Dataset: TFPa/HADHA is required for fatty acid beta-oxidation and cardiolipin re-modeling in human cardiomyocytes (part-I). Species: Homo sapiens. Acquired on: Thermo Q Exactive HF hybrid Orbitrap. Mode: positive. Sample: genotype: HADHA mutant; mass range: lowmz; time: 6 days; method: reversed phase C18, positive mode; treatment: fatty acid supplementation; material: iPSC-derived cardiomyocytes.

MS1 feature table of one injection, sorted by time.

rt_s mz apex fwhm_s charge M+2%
632 366.2775 6.7e4 6 - -
632 266.1469 6.3e4 3 - -
632 157.1699 5.9e4 9 - -
633 218.1208 2.1e5 2 - -
633 210.0842 1.9e5 10 - -
633 381.2968 1.5e5 60 - -
633 538.3975 1.1e5 8 - -
633 243.0194 1.1e5 3 - -
633 133.1416 1.0e5 12 - -
633 217.1048 1.0e5 3 - -
633 241.2222 6.1e4 6 - -
633 312.7823 5.8e4 4 - -
633 926.8157 1.9e5 4 - -
633 931.7719 1.7e5 2 1 -
633 282.1676 1.3e5 3 - -
633 680.4807 1.2e5 4 - -
633 449.3371 1.1e5 2 - -
633 952.8308 1.1e5 2 - -
633 874.7850 1.0e5 3 - -
633 362.9262 1.0e5 7 - -
633 158.1901 9.7e4 3 - -
633 228.2326 6.2e4 7 - -
633 339.8016 5.6e4 4 - -
634 157.1164 1.5e5 3 - -
634 214.0638 1.4e5 3 - -
634 228.1960 7.1e4 7 - -
634 128.9535 6.6e4 9 - -
634 900.8002 1.3e5 3 1 -
635 217.0971 6.2e4 3 - -
635 205.0745 4.7e4 4 - -
635 279.1820 1.3e5 6 - -
635 141.9586 5.1e4 3 - -
636 130.0500 6.9e4 24 - -
636 172.1526 6.8e4 5 - -
636 214.1161 1.4e5 2 - -
636 266.1473 6.2e4 7 - -
637 214.9535 2.3e5 3 - -
637 214.1468 1.9e5 7 - -
637 280.4455 5.2e4 3 - -
637 214.1123 1.8e5 12 - -
637 214.1491 1.7e5 5 - -
638 432.2379 2.3e5 6 - -
638 165.1135 1.3e5 3 - -
638 332.8401 5.4e4 8 - -
638 252.0456 1.5e5 5 - -
638 186.0446 9.0e4 6 - -
638 201.0582 6.7e4 5 - -
638 157.1698 6.6e4 5 - -
638 344.8656 5.8e4 4 - -
638 520.4364 4.9e4 4 - -
639 130.1510 1.1e5 5 - -
639 357.1472 5.6e4 3 - -
639 692.4208 2.1e5 4 - -
639 184.1445 1.2e5 3 - -
640 927.8184 1.5e5 3 - -
640 167.1542 1.3e5 4 - -
640 160.0145 1.1e5 8 - -
640 803.5427 7.0e4 12 - -
640 391.2995 6.2e4 6 - -
640 130.1677 5.7e4 2 - -
640 952.8310 5.7e4 4 - -
640 288.9218 1.3e5 8 - -
640 158.0963 1.2e5 7 - -
640 430.2436 1.1e5 11 - -
640 353.2653 5.8e4 4 - -
641 465.3764 1.3e5 3 - -
641 294.9391 9.7e4 16 - -
641 136.0216 5.1e4 7 - -
641 158.1539 1.9e5 6 - -
641 196.1591 1.9e5 49 - -
641 214.0667 1.4e5 3 - -
641 151.0966 1.2e5 5 - -
641 139.0478 1.2e5 3 - -
641 130.1323 4.8e4 6 - -
642 276.1986 6.3e4 3 - -
642 170.1174 4.8e4 5 - -
642 829.7240 1.8e5 2 1 -
642 274.2742 1.2e5 11 - -
642 316.7763 9.9e4 22 - -
642 550.6286 4.9e4 3 - -
643 213.2310 2.1e5 3 - -
643 480.3953 1.8e5 9 - -
643 212.1973 1.1e5 4 - -
643 946.8775 1.8e5 4 1 -
643 217.9700 1.5e5 4 - -
643 897.7304 1.5e5 4 - -
643 920.8623 1.4e5 3 1 -
643 188.0613 6.2e4 6 - -
643 241.2223 5.7e4 6 - -
643 284.9451 4.8e4 4 - -
643 170.0272 4.6e4 4 - -
644 450.3579 2.2e5 4 - -
644 284.2778 5.9e4 7 - -
644 494.4112 7.0e4 7 - -
644 310.2005 6.0e4 4 - -
644 142.1591 5.0e4 4 - -
644 217.9667 1.7e5 15 - -
644 239.1486 1.1e5 9 - -
644 960.8939 9.7e4 4 - -
644 125.9863 6.4e4 9 - -
